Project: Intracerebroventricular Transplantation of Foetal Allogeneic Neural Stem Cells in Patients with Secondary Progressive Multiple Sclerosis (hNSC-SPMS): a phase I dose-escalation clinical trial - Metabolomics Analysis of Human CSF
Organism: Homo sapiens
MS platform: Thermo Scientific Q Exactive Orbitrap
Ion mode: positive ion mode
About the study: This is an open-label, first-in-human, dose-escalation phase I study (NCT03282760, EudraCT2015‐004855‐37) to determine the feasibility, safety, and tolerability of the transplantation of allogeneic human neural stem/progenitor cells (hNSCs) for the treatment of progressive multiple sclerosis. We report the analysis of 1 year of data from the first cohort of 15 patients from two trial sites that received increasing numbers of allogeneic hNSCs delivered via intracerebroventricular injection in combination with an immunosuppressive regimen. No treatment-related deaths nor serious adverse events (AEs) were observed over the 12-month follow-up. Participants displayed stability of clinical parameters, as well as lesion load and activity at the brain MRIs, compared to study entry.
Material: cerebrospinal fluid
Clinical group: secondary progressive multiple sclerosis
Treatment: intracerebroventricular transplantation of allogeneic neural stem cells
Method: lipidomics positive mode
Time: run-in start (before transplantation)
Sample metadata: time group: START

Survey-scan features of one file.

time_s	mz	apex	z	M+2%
121	420.1531	2.4e5	-	-
121	471.0599	1.2e5	-	-
121	285.2978	6.8e4	-	-
122	589.3276	2.1e5	1	-
123	579.1242	2.1e5	-	-
123	643.2112	1.8e5	-	-
123	392.1080	9.9e4	-	-
123	221.0843	5.6e4	-	-
124	310.3105	1.1e5	-	-
126	563.0909	1.0e5	-	-
126	496.4210	7.5e4	-	-
126	297.2783	5.3e4	-	-
127	387.3100	2.3e5	-	-
127	452.3945	7.5e4	-	-
127	427.3034	6.1e4	-	-
127	262.9812	4.6e4	-	-
128	778.2100	1.9e5	-	-
128	659.2877	1.4e5	-	-
128	597.1144	1.1e5	-	-
128	819.2363	1.1e5	-	-
128	336.3260	6.0e4	-	-
129	573.1467	2.3e5	-	-
129	724.4084	2.0e5	-	-
129	551.1660	1.9e5	-	-
129	449.3366	1.8e5	-	-
129	780.2095	1.3e5	-	-
129	612.2162	1.2e5	-	-
129	478.3880	1.1e5	-	-
129	261.1482	7.6e4	-	-
130	536.1655	2.5e5	-	-
130	249.0579	1.9e5	-	-
130	553.8092	1.6e5	-	-
130	339.0390	1.5e5	-	-
130	268.9951	1.3e5	-	-
130	554.8096	1.0e5	-	-
130	159.0328	9.7e4	-	-
130	372.8433	8.9e4	-	-
130	228.1957	8.9e4	-	-
130	619.1403	8.8e4	-	-
130	507.1567	8.6e4	-	-
130	248.9816	8.5e4	-	-
130	301.0656	8.3e4	-	-
132	563.0752	2.6e5	-	-
132	370.8978	2.6e5	-	-
132	655.1945	2.1e5	-	-
132	564.0731	1.7e5	-	-
132	507.0651	1.7e5	-	-
132	554.5392	1.6e5	1	-
132	610.2383	1.5e5	1	-
132	491.0352	1.1e5	-	-
132	563.1651	7.4e4	-	-
132	377.0915	6.9e4	-	-
132	369.3714	6.6e4	-	-
132	286.0091	6.2e4	-	-
132	148.0651	5.7e4	-	-
132	283.0394	5.3e4	-	-
132	223.1553	5.0e4	-	-
133	419.1221	5.0e4	-	-
133	173.1284	4.7e4	-	-
134	685.1859	2.3e5	1	51
134	730.2440	1.2e5	-	-
134	572.1492	1.0e5	-	-
135	526.0958	1.2e5	-	-
137	149.0447	2.7e5	-	-
137	374.0795	9.9e4	-	-
137	644.1880	9.2e4	-	-
137	521.1175	8.5e4	-	-
138	688.1603	2.6e5	1	-
138	535.1994	2.6e5	-	-
138	238.0779	2.2e5	-	-
138	545.0800	1.7e5	-	-
138	181.0710	1.7e5	-	-
138	239.0761	1.5e5	-	-
138	498.1671	1.5e5	-	-
138	515.1027	1.4e5	-	-
138	522.2042	1.2e5	-	-
138	710.1451	1.1e5	-	-
138	163.0603	1.1e5	-	-
138	711.1439	9.8e4	-	-
138	360.3237	9.6e4	-	-
138	489.0552	9.1e4	-	-
138	321.3154	7.4e4	-	-
138	599.1119	6.8e4	-	-
139	379.2817	6.6e4	-	-
140	344.9765	2.7e5	-	-
140	948.2355	1.8e5	1	-
140	947.2353	1.6e5	-	-
140	475.1854	1.5e5	-	-
140	357.0498	1.4e5	-	-
140	488.1440	1.4e5	-	-
140	433.0470	1.4e5	-	-
140	361.0073	1.2e5	-	-
140	419.0849	8.8e4	-	-
140	342.9974	7.3e4	-	-
140	363.2528	4.5e4	-	-
142	401.0755	2.5e5	1	-
142	547.1179	2.4e5	1	-
142	382.0440	2.0e5	1	-
142	523.0682	1.7e5	-	-
142	695.0939	1.7e5	-	-
142	627.1613	1.6e5	-	-
142	655.1029	1.3e5	1	-
142	567.1184	1.3e5	-	-
142	433.0840	1.2e5	-	-
142	419.3155	1.2e5	-	-
142	415.3412	1.2e5	-	-
142	697.0939	1.1e5	-	-
142	491.1254	1.0e5	-	-
142	589.0992	9.2e4	-	-
142	343.0142	8.7e4	-	-
142	583.0813	6.7e4	-	-
142	598.1142	5.8e4	-	-
142	450.0965	4.3e4	-	-
143	655.1314	2.2e5	1	57
143	185.0856	6.0e4	-	-
143	282.2793	5.7e4	-	-
143	284.0470	4.5e4	-	-
144	781.1868	1.5e5	1	-
144	491.1441	6.5e4	-	-
145	203.0762	4.4e4	-	-
147	167.0484	3.4e4	-	-
148	310.3104	1.4e5	-	-
148	778.2083	1.3e5	-	-
148	780.2073	1.0e5	-	-
148	381.2975	8.8e4	-	-
148	820.2378	8.2e4	-	-
148	341.3052	5.1e4	-	-
148	261.1308	2.2e4	-	-
149	262.9818	4.2e4	-	-
150	551.1651	2.7e5	1	34
150	716.2282	1.9e5	-	-
150	717.2292	1.6e5	-	-
150	596.2236	1.4e5	1	41
150	447.3466	1.3e5	-	-
150	718.2290	1.3e5	-	-
150	589.1209	1.0e5	-	-
150	582.2069	8.9e4	-	-
150	655.1680	5.6e4	-	-
150	337.0752	3.0e4	-	-
152	673.1967	1.9e5	-	-
152	651.1021	1.7e5	-	-
152	491.0349	1.3e5	1	-
152	581.1032	9.6e4	-	-
152	579.1960	9.6e4	1	-
152	700.2514	6.5e4	-	-
152	506.1065	4.9e4	-	-
152	562.1286	3.7e4	-	-
153	429.2401	1.6e5	1	-
153	507.0665	1.4e5	1	-
153	436.3422	7.7e4	-	-
153	695.1378	7.6e4	-	-
153	803.5420	7.0e4	-	-
153	261.1485	6.8e4	-	-
153	639.1607	5.0e4	-	-
153	464.3733	3.8e4	-	-
153	495.2699	3.6e4	-	-
154	685.1863	2.5e5	-	-
154	686.1860	1.9e5	-	-
154	730.2446	1.8e5	1	56
154	687.1846	1.4e5	-	-
154	651.1445	7.6e4	1	-
154	259.1905	7.2e4	-	-
154	840.1552	5.6e4	1	59
154	673.1135	4.8e4	-	-
154	492.4049	4.3e4	-	-
154	190.0498	3.2e4	-	-
154	187.1443	2.6e4	-	-
155	695.0952	6.9e4	-	-
157	852.2268	4.5e4	-	-
157	508.1910	4.0e4	-	-
158	329.0070	4.2e4	-	-
158	412.0938	3.0e4	-	-
159	689.1617	2.0e5	1	-
159	632.1926	9.8e4	-	-
159	729.1873	5.4e4	-	-
159	312.3263	4.9e4	-	-
161	360.3238	2.0e5	1	-
161	669.1545	1.1e5	1	39
161	321.3155	8.7e4	-	-
161	595.1570	7.6e4	1	-
161	647.1655	6.4e4	-	-
161	821.2164	2.8e4	-	-
161	671.2446	2.3e4	-	-
161	271.2270	2.1e4	-	-
161	389.0156	2.1e4	-	-
161	210.1066	2.0e4	-	-
161	297.2427	1.8e4	-	-
161	392.0911	1.7e4	-	-
162	781.1892	1.3e5	-	-
162	782.1888	1.1e5	1	32
162	368.4252	3.7e4	-	-
162	441.2972	2.8e4	-	-
162	344.9855	2.4e4	-	-
162	302.0584	2.0e4	-	-
162	477.3687	1.9e4	-	-
162	496.4208	1.5e4	-	-
163	419.3157	1.2e5	1	-
163	780.1904	8.0e4	-	-
163	633.1932	3.9e4	-	-
163	741.1948	3.4e4	-	-
163	277.1759	1.5e4	-	-
163	324.0744	1.4e4	-	-
166	366.3735	9.9e4	-	-
166	521.1837	3.4e4	-	-
166	614.1645	3.2e4	-	-
167	745.1540	5.4e4	1	55
167	803.2070	4.3e4	1	-
167	433.3318	3.6e4	-	-
167	247.1667	2.5e4	-	-
167	583.2081	2.3e4	-	-
168	716.2293	2.0e5	1	50
168	767.1358	2.4e4	-	-
168	128.1072	1.4e4	-	-
170	891.2778	1.8e5	1	69
170	850.2510	1.4e5	1	65
170	757.2559	1.0e5	1	57
170	912.1973	5.0e4	1	60
170	954.2244	4.4e4	1	-
170	173.1287	4.4e4	-	-
170	153.1024	1.6e4	-	-
170	229.0192	1.3e4	-	-
171	473.2651	4.9e4	-	-
171	953.2243	4.2e4	-	-
171	340.3577	3.5e4	-	-
171	469.3292	2.9e4	-	-
172	447.3472	1.6e5	1	-
172	505.4005	4.2e4	-	-
172	519.3440	2.3e4	-	-
174	685.1861	4.2e4	-	-
174	425.3628	2.0e4	-	-
174	341.0015	1.9e4	-	-
174	688.1865	1.7e4	-	-
175	461.3624	1.6e4	-	-
175	672.2438	1.3e4	-	-
176	721.5072	2.0e5	1	-
176	223.1212	3.9e4	-	-
176	707.1692	3.4e4	-	-
176	655.1945	2.5e4	-	-
176	183.0118	2.1e4	-	-
176	474.2682	2.0e4	-	-
176	445.2335	1.6e4	-	-
176	490.2283	1.4e4	-	-
177	182.0666	1.7e4	-	-
179	782.5700	3.3e4	-	-
179	202.0563	1.5e4	-	-
180	303.1141	4.0e4	-	-
180	394.3461	3.1e4	-	-
180	277.0084	2.6e4	-	-
180	260.0810	2.3e4	-	-
180	227.1061	2.1e4	-	-
181	367.0705	5.4e4	-	-
181	237.0648	1.7e4	-	-
181	242.1238	1.6e4	-	-
181	338.9681	1.5e4	-	-
181	200.0233	1.5e4	-	-
181	226.1096	1.5e4	-	-
181	307.0125	1.4e4	-	-
183	241.0859	9.3e4	-	-
183	342.0716	5.8e4	-	-
184	345.1249	2.5e5	1	-
184	177.0437	1.8e5	-	-
184	142.0351	6.8e4	-	-
184	175.0644	6.6e4	-	-
184	760.5851	6.5e4	-	-
184	203.0934	3.5e4	-	-
184	322.9902	3.4e4	-	-
184	206.0277	2.8e4	-	-
184	300.0245	2.6e4	-	-
184	199.0758	2.6e4	-	-
184	166.0516	2.3e4	-	-
184	219.0543	2.2e4	-	-
184	317.0225	1.9e4	-	-
184	377.0800	1.9e4	-	-
184	187.0829	1.7e4	-	-
184	227.0565	1.7e4	-	-
184	348.1236	1.6e4	-	-
184	361.0776	1.5e4	-	-
184	459.2858	1.5e4	-	-
184	183.0481	1.3e4	-	-
185	303.0779	1.1e5	1	26
185	326.0939	8.7e4	1	30
185	179.0766	7.3e4	-	-
185	195.0543	4.0e4	-	-
185	284.0468	3.3e4	-	-
185	163.0636	2.8e4	-	-
185	282.0138	2.3e4	-	-
185	222.0052	2.0e4	-	-
185	201.1086	1.9e4	-	-
185	186.0858	1.9e4	-	-
185	379.1308	1.4e4	-	-
187	219.0303	9.9e4	-	-
187	199.0015	7.1e4	-	-
187	263.1455	6.9e4	-	-
187	301.0451	5.8e4	-	-
187	235.1220	4.7e4	-	-
187	184.0570	4.1e4	-	-
187	258.9979	3.0e4	-	-
187	198.9893	2.9e4	-	-
187	285.0667	2.8e4	-	-
187	180.9786	2.7e4	-	-
187	158.9726	2.3e4	-	-
187	279.2322	1.6e4	-	-
187	363.0991	1.5e4	-	-
187	221.1347	1.5e4	-	-
187	337.0578	1.5e4	-	-
187	220.0279	1.4e4	-	-
188	260.1172	2.2e5	-	-
188	204.1139	1.2e5	1	15
188	221.0874	4.9e4	-	-
188	261.1551	4.0e4	-	-
188	218.0325	3.7e4	-	-
188	383.0478	3.2e4	-	-
188	303.0528	3.0e4	-	-
188	240.9867	2.3e4	-	-
188	160.0169	2.3e4	-	-
188	368.0719	2.2e4	-	-
188	217.1114	2.1e4	-	-
188	279.1120	2.0e4	-	-
188	319.0919	2.0e4	-	-
188	512.4163	1.5e4	-	-
188	225.0091	1.3e4	-	-
189	199.9991	1.2e5	-	-
189	158.0128	8.6e4	-	-
189	201.0974	4.8e4	-	-
189	158.0491	4.2e4	-	-
189	216.0910	3.4e4	-	-
189	362.1045	2.5e4	-	-
189	162.0666	2.3e4	-	-
189	277.1690	2.2e4	-	-
189	348.0989	2.0e4	-	-
189	175.9855	1.9e4	-	-
189	369.0675	1.5e4	-	-
191	319.0556	8.3e4	-	-
191	347.1217	6.4e4	-	-
191	220.0947	5.5e4	-	-
191	241.0362	4.7e4	-	-
191	161.0409	2.7e4	-	-
191	205.0673	2.6e4	-	-
191	241.1230	2.6e4	-	-
191	221.1600	2.3e4	-	-
191	202.1291	2.2e4	-	-
191	244.0609	1.9e4	-	-
191	217.0751	1.8e4	-	-
191	179.0479	1.7e4	-	-
192	721.5072	2.2e5	1	13
192	750.5589	1.0e5	1	-
192	680.4809	6.0e4	-	-
192	764.5747	4.0e4	-	-
192	176.9832	3.3e4	-	-
192	222.1243	3.2e4	-	-
192	203.0341	2.0e4	-	-
192	671.2459	1.8e4	-	-
192	321.0537	1.7e4	-	-
193	279.1482	1.2e5	1	-
193	361.1024	1.1e5	-	-
193	512.5045	7.5e4	-	-
193	219.0656	4.3e4	-	-
193	261.1206	2.8e4	-	-
193	266.1450	2.1e4	-	-
193	219.1444	2.0e4	-	-
193	228.0830	2.0e4	-	-
193	279.1845	1.8e4	-	-
193	141.9836	1.4e4	-	-
193	353.2670	1.3e4	-	-
193	186.1490	1.2e4	-	-
194	203.0880	1.5e5	-	-
194	550.6292	1.1e5	1	-
194	345.0999	5.3e4	-	-
194	642.6036	2.5e4	-	-
194	197.0792	1.5e4	-	-
196	237.1012	6.7e4	-	-
196	218.1067	6.6e4	-	-
196	205.0859	3.6e4	-	-
196	139.9881	2.8e4	-	-
196	224.0981	2.1e4	-	-
196	187.0566	2.1e4	-	-
196	200.0345	2.0e4	-	-
197	204.0903	5.7e4	-	-
197	237.1376	4.3e4	-	-
197	551.5038	4.0e4	-	-
197	247.1142	3.7e4	-	-
197	221.0988	3.6e4	-	-
197	140.9859	2.7e4	-	-
197	346.1013	2.1e4	-	-
197	279.1232	1.8e4	-	-
197	258.1382	1.6e4	-	-
198	540.5358	8.6e4	-	-
198	177.0800	4.4e4	-	-
198	199.0393	3.1e4	-	-
198	260.1537	3.1e4	-	-
198	263.0917	2.6e4	-	-
198	219.1271	2.1e4	-	-
198	153.1025	1.3e4	-	-
200	363.1568	4.0e4	-	-
200	239.1261	3.4e4	-	-
200	200.9969	2.9e4	-	-
200	321.0804	2.6e4	-	-
201	159.0191	3.2e4	-	-
201	265.1436	1.9e4	-	-
201	222.0926	1.9e4	-	-
